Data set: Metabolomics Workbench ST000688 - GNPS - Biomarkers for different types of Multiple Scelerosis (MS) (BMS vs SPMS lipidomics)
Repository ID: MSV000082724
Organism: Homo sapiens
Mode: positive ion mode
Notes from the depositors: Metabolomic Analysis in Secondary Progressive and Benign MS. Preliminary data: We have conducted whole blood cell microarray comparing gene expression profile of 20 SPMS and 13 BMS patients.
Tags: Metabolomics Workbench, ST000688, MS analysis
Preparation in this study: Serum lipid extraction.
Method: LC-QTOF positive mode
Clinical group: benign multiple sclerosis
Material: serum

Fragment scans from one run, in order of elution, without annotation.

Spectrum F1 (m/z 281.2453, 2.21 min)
"mass/charge","Relative intensity"
"81.0695","6"
"123.0341","4"
"141.1234","4"
"149.0222","59"
"150.0257","84"
"151.0273","100"
"206.0925","7"
"207.0923","12"
"263.2404","8"
"281.2474","9"

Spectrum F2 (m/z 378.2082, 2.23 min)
"mass/charge","Relative intensity"
"100.1123","100"
"215.1279","69"
"274.9753","12"
"295.1932","30"
"296.1967","67"
"313.2113","16"
"314.2035","27"
"337.2191","16"
"361.1838","25"
"361.2988","31"

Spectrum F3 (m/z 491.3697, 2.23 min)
"mass/charge","Relative intensity"
"211.1315","4"
"239.1609","14"
"275.2015","3"
"303.2311","2"
"323.1036","5"
"379.1652","5"
"431.2185","3"
"431.3510","4"
"435.2292","9"
"491.3710","100"

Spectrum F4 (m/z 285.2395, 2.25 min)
"mass/charge","Relative intensity"
"81.0709","13"
"197.1206","10"
"198.0888","13"
"217.1940","11"
"225.1855","8"
"225.2213","40"
"228.0882","11"
"243.1159","11"
"253.2175","14"
"285.2384","100"

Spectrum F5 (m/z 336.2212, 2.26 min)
"mass/charge","Relative intensity"
"67.0550","3"
"294.2579","6"
"295.1940","100"
"313.2050","36"
"319.2881","7"
"331.2131","9"
"336.2176","2"

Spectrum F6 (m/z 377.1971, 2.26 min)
"mass/charge","Relative intensity"
"256.9631","25"
"274.9746","5"
"279.0562","3"
"295.1941","64"
"313.2037","26"
"317.1831","3"
"331.2110","8"
"336.2176","4"
"377.1977","100"

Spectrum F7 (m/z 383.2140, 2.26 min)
"mass/charge","Relative intensity"
"135.1175","4"
"145.1060","4"
"295.1961","3"
"301.1402","45"
"301.2100","100"
"305.2827","4"
"313.2045","4"
"323.2254","3"
"351.2899","4"
"383.2130","52"

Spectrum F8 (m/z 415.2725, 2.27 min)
"mass/charge","Relative intensity"
"295.1939","100"
"313.2045","43"
"331.2162","5"
"355.2146","11"
"355.2508","6"
"373.2257","4"
"415.2762","2"

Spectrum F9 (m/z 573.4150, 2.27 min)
"mass/charge","Relative intensity"
"261.0435","2"
"453.1830","18"
"471.1935","11"
"513.1956","2"
"513.2339","1"
"513.3237","3"
"537.4333","2"
"555.4422","5"
"571.5781","1"
"573.4164","100"

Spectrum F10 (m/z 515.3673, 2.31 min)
"mass/charge","Relative intensity"
"247.1655","24"
"265.1783","28"
"273.1811","16"
"291.1901","9"
"411.1656","3"
"434.4165","2"
"455.1899","3"
"473.1988","6"
"498.4221","3"
"515.3692","100"

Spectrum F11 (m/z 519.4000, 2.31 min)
"mass/charge","Relative intensity"
"239.1612","7"
"262.9796","5"
"301.2092","5"
"314.2840","3"
"459.1992","22"
"460.2526","14"
"475.3645","2"
"484.3760","2"
"501.3978","7"
"519.4012","100"

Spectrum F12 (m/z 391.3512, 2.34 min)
"mass/charge","Relative intensity"
"67.0552","4"
"71.0877","4"
"95.0869","5"
"113.1327","3"
"137.1318","5"
"149.0222","100"
"167.0339","11"
"235.2420","3"
"249.2616","3"
"279.1607","11"

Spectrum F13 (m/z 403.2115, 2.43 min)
"mass/charge","Relative intensity"
"155.0846","1"
"247.2487","2"
"284.2666","4"
"321.2096","24"
"329.1550","1"
"339.2246","5"
"343.0971","3"
"343.1974","6"
"385.3412","2"
"403.2118","100"

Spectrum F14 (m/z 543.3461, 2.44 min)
"mass/charge","Relative intensity"
"104.1080","11"
"341.3028","3"
"459.2170","3"
"503.2470","2"
"506.2908","2"
"506.3600","14"
"507.3589","2"
"513.8076","6"
"514.3116","2"
"543.3443","100"

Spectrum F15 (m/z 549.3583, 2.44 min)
"mass/charge","Relative intensity"
"104.1082","3"
"105.1109","1"
"146.9799","2"
"148.9855","2"
"344.3121","2"
"488.2870","2"
"489.2838","11"
"490.2876","36"
"531.4462","2"
"549.3613","100"

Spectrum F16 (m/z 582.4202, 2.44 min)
"mass/charge","Relative intensity"
"104.1075","2"
"184.0731","15"
"300.2901","3"
"441.7639","8"
"506.3588","6"
"524.3700","100"
"582.4244","10"

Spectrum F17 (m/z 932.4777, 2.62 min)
"mass/charge","Relative intensity"
"279.1583","2"
"581.2391","8"
"637.3036","100"
"654.3304","23"
"659.2849","4"
"932.4769","10"

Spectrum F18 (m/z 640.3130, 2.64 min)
"mass/charge","Relative intensity"
"339.0284","2"
"394.0875","1"
"395.0900","2"
"472.1234","1"
"526.1825","2"
"527.1851","6"
"528.1882","10"
"583.2488","11"
"584.2519","45"
"640.3152","100"

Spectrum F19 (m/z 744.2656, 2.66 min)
"mass/charge","Relative intensity"
"643.3118","2"
"659.2863","52"
"660.2897","2"
"661.3179","2"
"662.2948","2"
"700.2844","11"
"744.2646","100"

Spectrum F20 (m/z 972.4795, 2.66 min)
"mass/charge","Relative intensity"
"581.2426","14"
"637.3050","100"
"638.3085","19"
"654.3317","28"
"655.3347","5"
"972.4824","15"

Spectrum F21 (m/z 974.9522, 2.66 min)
"mass/charge","Relative intensity"
"581.2423","14"
"582.2450","3"
"637.3049","100"
"638.3079","17"
"654.3300","18"
"655.3355","3"
"659.2872","71"
"660.2888","11"
"966.4456","3"
"974.9567","68"

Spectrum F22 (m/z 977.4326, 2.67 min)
"mass/charge","Relative intensity"
"659.2870","100"
"659.7877","3"
"660.2910","20"
"977.4372","76"

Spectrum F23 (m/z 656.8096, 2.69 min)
"mass/charge","Relative intensity"
"581.2419","39"
"582.2460","10"
"583.2486","22"
"584.2514","32"
"637.3053","93"
"638.3069","24"
"639.3110","34"
"640.3141","100"
"654.3309","12"
"656.8096","19"

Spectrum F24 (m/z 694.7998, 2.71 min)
"mass/charge","Relative intensity"
"59.0630","64"
"525.1793","10"
"581.2416","43"
"637.3047","100"
"638.3059","10"
"656.2778","11"
"665.2828","10"
"686.2882","29"
"686.7909","12"
"694.8015","43"

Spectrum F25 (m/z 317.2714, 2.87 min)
"mass/charge","Relative intensity"
"98.9762","16"
"245.2271","13"
"256.9644","100"
"263.2366","12"
"274.9746","23"
"281.2470","34"
"282.2509","23"
"299.1374","14"
"299.2567","23"
"300.2605","25"

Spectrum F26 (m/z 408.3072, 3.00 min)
"mass/charge","Relative intensity"
"81.0189","12"
"178.1193","8"
"206.1505","10"
"220.1664","8"
"221.1738","66"
"250.1769","100"
"266.1721","35"
"362.3016","22"
"406.2924","21"
"408.3063","69"

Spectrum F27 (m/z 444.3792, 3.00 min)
"mass/charge","Relative intensity"
"59.0621","100"
"381.3723","7"
"391.3550","2"
"409.3619","2"
"409.3847","2"
"444.3779","90"

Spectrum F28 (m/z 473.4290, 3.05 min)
"mass/charge","Relative intensity"
"88.0770","17"
"88.1127","100"
"473.4300","40"

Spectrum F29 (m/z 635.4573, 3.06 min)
"mass/charge","Relative intensity"
"59.0621","1"
"250.1739","1"
"337.2054","2"
"353.1966","2"
"355.2145","10"
"373.2235","4"
"515.3476","1"
"575.3404","1"
"617.3775","1"
"635.4595","100"

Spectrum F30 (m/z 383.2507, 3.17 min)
"mass/charge","Relative intensity"
"301.1411","8"
"323.2244","100"
"341.2355","43"
"351.2833","2"
"359.2479","5"
"383.2534","30"

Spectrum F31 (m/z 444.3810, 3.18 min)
"mass/charge","Relative intensity"
"309.2112","9"
"310.2120","34"
"323.2260","45"
"324.2285","100"
"328.2211","15"
"341.2361","17"
"342.2377","53"
"360.2477","6"
"384.2495","17"
"384.2842","6"

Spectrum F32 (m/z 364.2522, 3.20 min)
"mass/charge","Relative intensity"
"57.0734","8"
"95.0885","5"
"254.2562","9"
"255.2571","20"
"272.2653","5"
"323.2238","53"
"327.2882","8"
"329.2948","100"
"341.2356","20"
"347.3058","60"

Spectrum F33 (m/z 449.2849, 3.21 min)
"mass/charge","Relative intensity"
"59.0613","4"
"104.9912","12"
"315.2281","10"
"367.2823","100"
"389.2605","42"
"407.2631","12"
"413.3314","4"
"431.3546","3"
"449.2807","37"

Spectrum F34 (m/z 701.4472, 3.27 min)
"mass/charge","Relative intensity"
"184.0726","4"
"517.3868","3"
"518.3889","12"
"641.3749","3"
"641.4371","3"
"641.4706","3"
"642.3819","15"
"643.4380","3"
"660.2907","27"
"701.4564","100"

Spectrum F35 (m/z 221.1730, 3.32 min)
"mass/charge","Relative intensity"
"67.0568","71"
"98.9738","17"
"100.9767","100"
"120.0832","21"
"123.0839","43"
"143.0860","39"
"147.0798","16"
"161.0393","33"
"161.0964","59"
"193.1523","18"

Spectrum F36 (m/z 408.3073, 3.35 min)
"mass/charge","Relative intensity"
"81.0191","19"
"164.1045","8"
"178.1192","9"
"206.1507","11"
"220.1671","10"
"221.1748","79"
"250.1775","100"
"266.1725","27"
"362.3027","30"
"408.3100","40"

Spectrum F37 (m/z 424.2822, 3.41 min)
"mass/charge","Relative intensity"
"96.9920","6"
"133.0910","6"
"237.1481","53"
"239.1478","15"
"266.1511","14"
"282.1425","9"
"323.2255","75"
"341.2356","37"
"407.3395","21"
"424.2816","100"

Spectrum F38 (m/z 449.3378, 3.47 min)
"mass/charge","Relative intensity"
"59.0621","100"
"59.0748","14"
"367.2766","2"
"431.3696","13"
"431.3855","15"

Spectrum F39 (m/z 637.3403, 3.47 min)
"mass/charge","Relative intensity"
"165.0307","3"
"353.1881","14"
"393.0832","2"
"469.1154","2"
"525.1840","5"
"525.2125","4"
"581.2421","25"
"581.2787","11"
"628.9568","3"
"637.3403","100"

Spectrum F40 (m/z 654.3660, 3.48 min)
"mass/charge","Relative intensity"
"353.1898","11"
"393.0918","4"
"469.1147","3"
"525.1804","4"
"525.2128","5"
"581.2435","24"
"581.2736","10"
"637.3043","95"
"637.3398","100"
"654.3689","21"

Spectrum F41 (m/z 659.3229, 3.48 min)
"mass/charge","Relative intensity"
"89.0633","1"
"165.0293","1"
"641.5076","2"
"650.9714","4"
"657.2037","3"
"659.3228","100"

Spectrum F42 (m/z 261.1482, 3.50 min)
"mass/charge","Relative intensity"
"98.9761","100"
"99.9788","18"
"140.0000","28"
"141.0047","34"
"158.9960","10"
"159.0310","30"
"160.0349","15"
"160.0424","7"
"201.0635","15"
"220.0927","8"

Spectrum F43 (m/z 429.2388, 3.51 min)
"mass/charge","Relative intensity"
"59.0633","2"
"67.0556","2"
"89.1152","2"
"102.1286","3"
"165.0910","8"
"229.1964","2"
"264.9946","4"
"356.2566","2"
"383.3277","4"
"429.2404","100"

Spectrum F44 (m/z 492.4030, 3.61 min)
"mass/charge","Relative intensity"
"100.1130","4"
"102.1277","100"
"251.0458","12"
"307.1082","23"
"363.1705","55"
"380.1735","3"
"419.2345","32"
"433.2701","7"
"475.2953","62"
"492.3985","47"

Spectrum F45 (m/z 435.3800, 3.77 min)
"mass/charge","Relative intensity"
"111.1227","2"
"184.0748","7"
"403.3210","2"
"417.3677","12"
"435.3799","100"

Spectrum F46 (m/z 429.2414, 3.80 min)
"mass/charge","Relative intensity"
"88.1115","2"
"165.0904","6"
"262.2579","1"
"310.2825","1"
"327.0736","1"
"394.3729","2"
"411.3608","1"
"412.3311","1"
"412.3878","2"
"429.2394","100"

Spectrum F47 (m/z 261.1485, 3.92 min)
"mass/charge","Relative intensity"
"98.9761","100"
"99.9780","24"
"140.0017","34"
"141.0062","20"
"158.0131","9"
"159.0350","26"
"160.0035","10"
"160.0355","16"
"177.0413","10"
"178.0447","8"

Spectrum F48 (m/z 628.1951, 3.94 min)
"mass/charge","Relative intensity"
"223.0636","30"
"266.9984","14"
"281.0507","13"
"297.0822","8"
"341.0166","16"
"355.0699","89"
"371.1003","100"
"429.0883","17"
"445.1202","31"
"628.1933","58"

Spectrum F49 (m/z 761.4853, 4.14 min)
"mass/charge","Relative intensity"
"179.1059","5"
"184.0719","2"
"219.1732","100"
"688.3896","3"
"744.4556","10"
"761.4821","89"

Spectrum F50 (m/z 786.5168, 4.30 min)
"mass/charge","Relative intensity"
"59.0630","3"
"184.0723","100"
"186.0803","3"
"483.2383","5"
"603.4758","4"
"617.3153","9"
"619.3869","3"
"701.3972","3"
"750.4565","6"
"786.5176","82"

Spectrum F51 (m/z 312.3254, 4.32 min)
"mass/charge","Relative intensity"
"65.0406","1"
"91.0550","14"
"149.0229","22"
"183.1031","2"
"205.0856","6"
"210.9269","2"
"239.0661","2"
"295.1867","2"
"295.2110","2"
"312.3255","100"

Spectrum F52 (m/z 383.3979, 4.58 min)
"mass/charge","Relative intensity"
"81.0701","5"
"95.0832","4"
"218.9592","12"
"288.9318","7"
"295.2949","7"
"301.1408","100"
"302.1466","4"
"323.2265","3"
"351.3274","9"
"383.4021","13"

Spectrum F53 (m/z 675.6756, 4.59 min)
"mass/charge","Relative intensity"
"124.9997","2"
"184.0722","100"
"185.0753","36"
"186.0771","14"
"321.3139","3"
"338.3405","21"
"657.5274","3"
"675.6757","5"

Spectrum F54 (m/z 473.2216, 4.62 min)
"mass/charge","Relative intensity"
"147.0199","12"
"165.0304","5"
"229.0012","5"
"249.0660","5"
"305.1282","7"
"361.0960","10"
"361.1922","21"
"417.1584","100"
"417.2540","10"
"473.2208","44"

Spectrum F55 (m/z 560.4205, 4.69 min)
"mass/charge","Relative intensity"
"88.0757","8"
"88.1142","23"
"102.1277","1"
"233.2270","2"
"397.2891","30"
"525.3406","7"
"542.4587","3"
"560.4240","100"

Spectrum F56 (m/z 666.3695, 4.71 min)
"mass/charge","Relative intensity"
"335.1746","3"
"433.1532","2"
"453.1225","3"
"509.1820","11"
"565.2455","8"
"621.3074","100"
"666.3653","97"

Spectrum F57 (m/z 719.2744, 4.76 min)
"mass/charge","Relative intensity"
"184.0722","14"
"185.0748","1"
"325.0868","1"
"441.2944","2"
"547.1255","1"
"643.2856","1"
"659.2623","2"
"677.2673","2"
"701.5560","1"
"719.2750","100"

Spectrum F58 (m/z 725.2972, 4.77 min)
"mass/charge","Relative intensity"
"184.0726","4"
"643.2888","100"
"683.2311","2"
"684.2319","24"
"725.2903","47"

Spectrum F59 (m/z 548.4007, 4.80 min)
"mass/charge","Relative intensity"
"155.0096","1"
"376.3931","19"
"394.4041","12"
"474.3665","4"
"505.3629","1"
"513.4067","1"
"530.3942","8"
"546.6513","1"
"546.6843","1"
"548.4064","100"

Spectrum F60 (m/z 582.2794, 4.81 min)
"mass/charge","Relative intensity"
"223.0513","5"
"271.2039","3"
"279.1130","6"
"335.1764","5"
"453.1215","6"
"509.1846","27"
"565.2466","100"
"582.2747","7"
